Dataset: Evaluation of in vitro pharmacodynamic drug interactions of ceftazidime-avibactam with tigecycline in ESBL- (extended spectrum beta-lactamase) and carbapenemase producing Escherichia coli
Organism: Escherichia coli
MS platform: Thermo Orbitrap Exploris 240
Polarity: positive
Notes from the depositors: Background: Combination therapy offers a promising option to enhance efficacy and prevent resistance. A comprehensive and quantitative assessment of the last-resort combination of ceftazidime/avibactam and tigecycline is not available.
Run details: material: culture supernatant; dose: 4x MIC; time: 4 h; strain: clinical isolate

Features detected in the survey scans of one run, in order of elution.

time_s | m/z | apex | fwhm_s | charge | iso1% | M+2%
457 | 445.2207 | 1.0e6 | 7 | 1 | 30 | -
457 | 254.1609 | 9.6e5 | 4 | - | - | -
457 | 473.2267 | 8.3e5 | 6 | 1 | 29 | -
457 | 122.9243 | 6.6e5 | 6 | - | - | -
457 | 379.0067 | 5.7e5 | 5 | - | - | -
458 | 265.0349 | 1.5e6 | 5 | - | - | -
458 | 116.0688 | 1.3e6 | 6 | - | - | -
458 | 304.1167 | 8.0e5 | 3 | - | - | -
458 | 146.0810 | 6.2e5 | 5 | - | - | -
460 | 612.3341 | 7.7e5 | 23 | - | - | -
460 | 338.1708 | 7.0e5 | 6 | - | - | -
460 | 323.1113 | 5.8e5 | 4 | - | - | -
460 | 313.1634 | 5.0e5 | 5 | - | - | -
461 | 275.2074 | 4.3e6 | 24 | 1 | 14 | -
461 | 509.2114 | 3.2e6 | 4 | 1 | 21 | -
461 | 404.1692 | 1.4e6 | 4 | - | - | -
461 | 411.2365 | 1.3e6 | 4 | - | - | -
461 | 592.2482 | 9.3e5 | 5 | 1 | 25 | -
461 | 452.1903 | 9.2e5 | 4 | - | - | -
461 | 650.2898 | 8.4e5 | 5 | - | - | -
461 | 225.1708 | 7.6e5 | 4 | - | - | -
461 | 521.2476 | 7.5e5 | 4 | - | - | -
461 | 593.3416 | 6.5e5 | 3 | - | - | -
461 | 376.1267 | 5.7e5 | 6 | - | - | -
461 | 397.2209 | 5.4e5 | 3 | - | - | -
461 | 317.0888 | 5.1e5 | 3 | - | - | -
462 | 233.1493 | 4.7e6 | 7 | 1 | 11 | -
462 | 289.0615 | 2.6e6 | 4 | 1 | 12 | -
462 | 328.1265 | 1.1e6 | 7 | 1 | 14 | -
462 | 371.2284 | 5.3e5 | 6 | 1 | 26 | -
463 | 366.2132 | 6.2e6 | 10 | 1 | 18 | -
463 | 420.1527 | 1.9e6 | 6 | 1 | 19 | -
463 | 454.3018 | 1.8e6 | 15 | 1 | 23 | -
463 | 427.2547 | 1.5e6 | 5 | 1 | 23 | -
463 | 500.3548 | 1.4e6 | 6 | 1 | 30 | -
463 | 471.2555 | 1.2e6 | 7 | 1 | 16 | -
463 | 190.0530 | 8.0e5 | 5 | - | - | -
463 | 74.0599 | 7.4e5 | 22 | - | - | -
463 | 273.0876 | 5.3e5 | 5 | - | - | -
463 | 226.1184 | 4.9e5 | 5 | - | - | -
463 | 571.2648 | 2.6e6 | 6 | 1 | 23 | -
463 | 233.0952 | 9.5e5 | 5 | - | - | -
463 | 400.2186 | 6.0e5 | 6 | - | - | -
463 | 398.2030 | 4.9e5 | 7 | - | - | -
464 | 447.2444 | 1.6e6 | 6 | 1 | 20 | -
464 | 373.2078 | 8.5e5 | 6 | 1 | 21 | -
465 | 225.0980 | 5.6e6 | 7 | 1 | 11 | -
465 | 290.1707 | 4.7e6 | 6 | 1 | 10 | -
465 | 721.3866 | 7.7e5 | 14 | 1 | 44 | 15
466 | 173.1282 | 3.1e6 | 7 | 1 | 8 | -
466 | 201.1232 | 2.4e6 | 7 | 1 | 10 | -
466 | 554.2922 | 1.6e6 | 11 | 1 | 30 | -
466 | 143.0813 | 1.4e6 | 6 | 1 | 10 | -
466 | 215.1268 | 9.5e5 | 5 | - | - | -
466 | 740.3923 | 7.2e5 | 10 | 1 | 36 | -
467 | 555.3856 | 1.3e6 | 11 | 1 | 29 | -
467 | 277.0849 | 1.3e6 | 6 | - | - | -
467 | 300.2026 | 1.1e6 | 6 | 1 | 16 | -
468 | 272.1966 | 2.9e6 | 6 | 1 | 17 | -
468 | 133.0316 | 1.6e6 | 32 | - | - | -
468 | 199.1076 | 1.4e6 | 6 | - | - | -
468 | 173.0919 | 9.5e5 | 6 | - | - | -
468 | 259.1531 | 8.6e5 | 5 | - | - | -
468 | 452.1903 | 7.6e5 | 7 | - | - | -
469 | 303.2023 | 1.0e6 | 15 | - | - | -
470 | 570.3237 | 3.7e6 | 9 | 1 | 28 | -
470 | 246.1446 | 1.4e6 | 5 | - | - | -
470 | 129.1021 | 7.9e5 | 6 | - | - | -
470 | 157.0970 | 7.4e5 | 5 | - | - | -
471 | 341.1816 | 3.2e6 | 5 | 1 | 12 | -
471 | 359.2649 | 2.7e6 | 13 | 1 | 17 | -
471 | 424.2076 | 6.6e5 | 6 | 1 | 28 | -
471 | 271.1530 | 6.0e5 | 5 | - | - | -
472 | 230.1497 | 3.9e6 | 5 | 1 | 10 | -
473 | 222.0759 | 1.5e6 | 6 | 1 | 10 | -
473 | 302.1707 | 9.2e5 | 6 | 1 | 21 | -
474 | 412.1824 | 5.8e5 | 6 | 1 | 24 | -
474 | 572.3286 | 5.4e5 | 6 | - | - | -
474 | 483.2920 | 5.5e6 | 9 | 1 | 24 | 4
474 | 778.4078 | 8.0e5 | 15 | 1 | 46 | -
474 | 148.0967 | 6.6e5 | 10 | - | - | -
474 | 461.2602 | 5.8e5 | 6 | - | - | -
474 | 185.1647 | 5.1e5 | 6 | - | - | -
475 | 719.4172 | 1.2e6 | 6 | 1 | 49 | -
475 | 213.1596 | 9.7e5 | 6 | 1 | 11 | -
475 | 305.1340 | 9.7e5 | 8 | 1 | 15 | -
475 | 546.3126 | 9.3e5 | 4 | 1 | 23 | -
475 | 398.1685 | 7.8e5 | 6 | 1 | 22 | -
476 | 405.2129 | 3.9e6 | 12 | 1 | 22 | 3
476 | 598.3300 | 1.1e6 | 9 | - | - | -
476 | 227.6547 | 8.1e5 | 21 | - | - | -
476 | 143.1177 | 5.0e5 | 7 | - | - | -
478 | 90.0548 | 8.3e5 | 10 | - | - | -
478 | 206.1020 | 5.9e5 | 6 | - | - | -
479 | 879.4552 | 1.9e6 | 9 | 1 | 39 | 10
479 | 320.1812 | 7.2e5 | 9 | 1 | 19 | -
479 | 364.1975 | 5.6e5 | 13 | - | - | -
479 | 352.1534 | 4.9e5 | 10 | - | - | -
480 | 261.1442 | 5.3e6 | 5 | 1 | 11 | -
480 | 290.1707 | 3.6e6 | 5 | 1 | 11 | -
480 | 277.1179 | 2.9e6 | 6 | 1 | 17 | -
480 | 175.1075 | 2.3e6 | 11 | - | - | -
480 | 535.2504 | 1.9e6 | 7 | 1 | 28 | -
480 | 447.2444 | 9.5e5 | 4 | - | - | -
480 | 229.1181 | 8.0e5 | 7 | - | - | -
480 | 674.3496 | 7.0e5 | 10 | - | - | -
480 | 129.1020 | 6.7e5 | 7 | - | - | -
480 | 346.1968 | 6.5e5 | 5 | - | - | -
481 | 217.0817 | 5.2e6 | 4 | - | - | -
481 | 344.1448 | 7.3e5 | 8 | - | - | -
481 | 440.2317 | 6.8e5 | 6 | - | - | -
481 | 70.0637 | 6.3e5 | 12 | - | - | -
481 | 430.1717 | 6.0e5 | 8 | - | - | -
481 | 160.0967 | 5.2e5 | 31 | - | - | -
483 | 338.0499 | 1.1e6 | 10 | - | - | -
483 | 285.0467 | 7.4e5 | 10 | - | - | -
483 | 283.0496 | 5.0e5 | 11 | - | - | -
484 | 201.1232 | 1.3e6 | 11 | - | - | -
484 | 74.0599 | 1.1e6 | 5 | - | - | -
484 | 340.0469 | 8.0e5 | 10 | - | - | -
484 | 713.0656 | 7.4e5 | 10 | 1 | 14 | 79
484 | 267.1008 | 6.2e5 | 12 | 1 | 20 | -
484 | 177.0433 | 5.1e5 | 11 | - | - | -
485 | 711.0688 | 5.5e5 | 11 | - | - | -
485 | 287.0437 | 4.9e5 | 9 | - | - | -
487 | 305.1340 | 5.0e6 | 6 | 1 | 13 | -
487 | 182.0480 | 5.8e5 | 6 | - | - | -
488 | 277.0849 | 3.7e6 | 7 | 1 | 13 | 5
488 | 424.2075 | 6.5e5 | 7 | 1 | 28 | -
488 | 463.1853 | 6.3e5 | 7 | - | - | -
488 | 185.0919 | 1.3e6 | 6 | 1 | 14 | -
488 | 187.1026 | 6.7e5 | 7 | - | - | -
489 | 359.2649 | 9.2e5 | 6 | - | - | -
489 | 447.2446 | 6.2e5 | 7 | 1 | 27 | -
489 | 385.2191 | 5.4e5 | 14 | 1 | 24 | -
490 | 344.1813 | 5.9e6 | 7 | 1 | 15 | -
490 | 72.0806 | 5.3e6 | 8 | - | - | -
490 | 263.1387 | 3.0e6 | 12 | 1 | 18 | -
490 | 230.1497 | 2.8e6 | 8 | 1 | 13 | -
490 | 357.2129 | 2.7e6 | 20 | - | - | -
490 | 267.1085 | 9.2e5 | 6 | - | - | -
490 | 199.1075 | 9.0e5 | 9 | 1 | 10 | -
490 | 336.1585 | 8.2e5 | 5 | - | - | -
490 | 258.1082 | 7.9e5 | 5 | 1 | 26 | -
490 | 582.2873 | 7.1e5 | 6 | - | - | -
490 | 241.1545 | 7.0e5 | 14 | 1 | 13 | -
490 | 197.1283 | 6.6e5 | 11 | 1 | 10 | -
490 | 292.1289 | 6.6e5 | 8 | - | - | -
490 | 305.1129 | 6.2e5 | 7 | 1 | 22 | -
490 | 322.1394 | 6.1e5 | 5 | - | - | -
490 | 247.1109 | 5.8e5 | 18 | 1 | 13 | -
490 | 281.1493 | 5.5e5 | 9 | 1 | 20 | -
490 | 452.2136 | 5.4e5 | 7 | 1 | 15 | -
490 | 245.0766 | 5.0e5 | 4 | - | - | -
491 | 118.0861 | 6.2e6 | 6 | - | - | -
491 | 269.1606 | 5.9e6 | 6 | 1 | 13 | 3
491 | 166.0861 | 5.4e6 | 8 | - | - | -
491 | 257.1494 | 2.9e6 | 10 | 1 | 13 | -
491 | 130.0497 | 2.8e6 | 9 | - | - | -
491 | 192.0864 | 2.4e6 | 12 | - | - | -
491 | 169.0970 | 1.5e6 | 6 | 1 | 8 | -
491 | 401.2868 | 1.1e6 | 6 | 1 | 20 | -
491 | 148.0603 | 1.0e6 | 9 | - | - | -
491 | 211.1439 | 9.8e5 | 11 | - | - | -
491 | 253.1181 | 9.7e5 | 6 | - | - | -
491 | 531.2767 | 9.2e5 | 6 | 1 | 21 | -
491 | 225.1232 | 8.5e5 | 10 | 1 | 14 | -
491 | 291.0973 | 7.8e5 | 3 | - | - | -
491 | 174.0872 | 7.7e5 | 6 | - | - | -
491 | 410.2031 | 7.4e5 | 4 | - | - | -
491 | 291.1336 | 6.9e5 | 11 | 1 | 20 | -
491 | 102.0548 | 6.8e5 | 6 | - | - | -
491 | 239.1388 | 6.0e5 | 12 | - | - | -
491 | 171.0763 | 5.2e5 | 5 | - | - | -
491 | 295.1649 | 5.2e5 | 10 | 1 | 17 | -
493 | 265.1157 | 7.3e5 | 4 | - | - | -
494 | 174.0136 | 5.1e6 | 4 | 1 | 5 | -
494 | 82.9447 | 5.0e6 | 6 | - | - | -
494 | 252.9670 | 2.1e6 | 5 | 1 | 7 | -
494 | 279.1312 | 1.1e6 | 5 | - | - | -
494 | 388.9417 | 8.4e5 | 5 | - | - | -
494 | 242.0010 | 7.6e5 | 5 | - | - | -
494 | 251.1364 | 5.0e5 | 9 | - | - | -
495 | 546.8305 | 2.6e6 | 9 | - | - | -
495 | 309.9883 | 2.2e6 | 5 | 1 | 10 | -
495 | 614.8176 | 2.0e6 | 9 | - | - | -
495 | 828.8081 | 1.7e6 | 6 | 1 | 15 | 41
495 | 750.7920 | 1.4e6 | 8 | 1 | 14 | -
495 | 616.8145 | 1.3e6 | 9 | 1 | 13 | 16
495 | 684.8017 | 1.1e6 | 8 | - | - | -
495 | 284.9098 | 9.1e5 | 9 | - | - | -
495 | 320.9542 | 7.7e5 | 4 | - | - | -
495 | 445.9630 | 6.4e5 | 5 | - | - | -
495 | 377.9759 | 6.0e5 | 5 | - | - | -
495 | 226.9585 | 5.5e5 | 6 | - | - | -
495 | 210.0500 | 5.3e5 | 9 | - | - | -
495 | 194.0221 | 5.3e5 | 9 | - | - | -
495 | 226.9438 | 5.0e5 | 7 | - | - | -
495 | 513.9505 | 4.9e5 | 5 | - | - | -
496 | 624.8463 | 5.3e6 | 7 | 1 | 10 | 30
